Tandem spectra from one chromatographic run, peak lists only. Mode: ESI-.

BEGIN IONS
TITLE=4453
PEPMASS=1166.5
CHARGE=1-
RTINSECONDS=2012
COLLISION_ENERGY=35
1005.9 3
1118.2 4
1120.2 100
END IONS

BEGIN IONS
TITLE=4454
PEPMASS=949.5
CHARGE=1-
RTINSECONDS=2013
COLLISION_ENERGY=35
571.3 3
607.4 10
625.4 3
741.1 2
751.2 24
752.3 9
769.4 9
770.5 6
787.3 100
788.4 40
811.2 2
901.4 3
913.3 7
914.4 2
931.3 18
932.3 9
END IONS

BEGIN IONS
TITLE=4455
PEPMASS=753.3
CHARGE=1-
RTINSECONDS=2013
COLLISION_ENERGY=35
705.9 5
707.4 3
719.0 2
721.0 100
735.1 4
END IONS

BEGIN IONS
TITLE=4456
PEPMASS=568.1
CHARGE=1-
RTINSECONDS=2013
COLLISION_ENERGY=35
207.0 19
219.0 4
304.0 13
322.7 2
347.8 100
348.8 2
404.6 3
499.1 7
500.2 6
500.9 8
511.0 4
521.1 5
521.9 5
522.9 8
523.7 3
524.5 3
END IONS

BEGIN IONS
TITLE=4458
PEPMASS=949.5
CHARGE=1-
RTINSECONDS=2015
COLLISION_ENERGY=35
607.3 8
625.3 5
751.3 24
752.4 13
769.4 11
770.4 4
787.3 100
788.4 42
913.2 10
914.5 3
931.3 16
932.3 11
END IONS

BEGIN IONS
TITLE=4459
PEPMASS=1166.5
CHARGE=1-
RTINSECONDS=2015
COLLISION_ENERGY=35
1005.9 5
1118.2 3
1120.3 100
END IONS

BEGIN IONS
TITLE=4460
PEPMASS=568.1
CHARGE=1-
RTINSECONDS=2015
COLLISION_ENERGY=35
207.0 23
218.9 4
304.2 21
322.9 3
347.9 100
348.9 4
432.9 2
499.2 3
500.0 2
500.7 10
509.0 5
510.9 4
520.5 2
522.0 6
522.9 6
524.4 3
END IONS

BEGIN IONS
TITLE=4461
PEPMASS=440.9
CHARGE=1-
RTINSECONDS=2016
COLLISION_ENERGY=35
160.8 14
162.9 9
218.9 100
219.9 12
221.0 90
221.9 4
286.9 12
289.0 6
304.2 2
371.5 3
372.7 17
373.7 6
394.8 13
395.9 5
396.8 8
397.9 4
420.9 2
END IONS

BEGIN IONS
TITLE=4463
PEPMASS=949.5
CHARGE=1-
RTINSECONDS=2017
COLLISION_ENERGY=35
607.4 9
608.2 3
625.3 4
751.3 23
752.4 10
769.3 10
770.4 2
787.4 100
788.3 36
913.3 7
914.2 3
931.4 14
932.4 8
END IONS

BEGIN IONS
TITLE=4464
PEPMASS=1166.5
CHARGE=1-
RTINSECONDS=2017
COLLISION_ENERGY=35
1005.9 6
1118.2 5
1120.2 100
END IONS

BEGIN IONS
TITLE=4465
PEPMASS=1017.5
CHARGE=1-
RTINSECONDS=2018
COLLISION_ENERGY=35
971.2 100
END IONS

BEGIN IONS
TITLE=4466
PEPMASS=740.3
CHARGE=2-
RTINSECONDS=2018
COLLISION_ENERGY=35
262.9 3
322.9 4
340.7 5
514.9 2
532.3 2
554.0 2
670.6 4
671.8 3
675.7 3
692.3 2
693.0 3
693.6 3
695.1 6
707.2 2
717.0 4
721.2 3
1047.3 21
1093.0 100
1094.0 15
1390.2 3
END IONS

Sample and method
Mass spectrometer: Thermo Scientific LTQ FT
Accession: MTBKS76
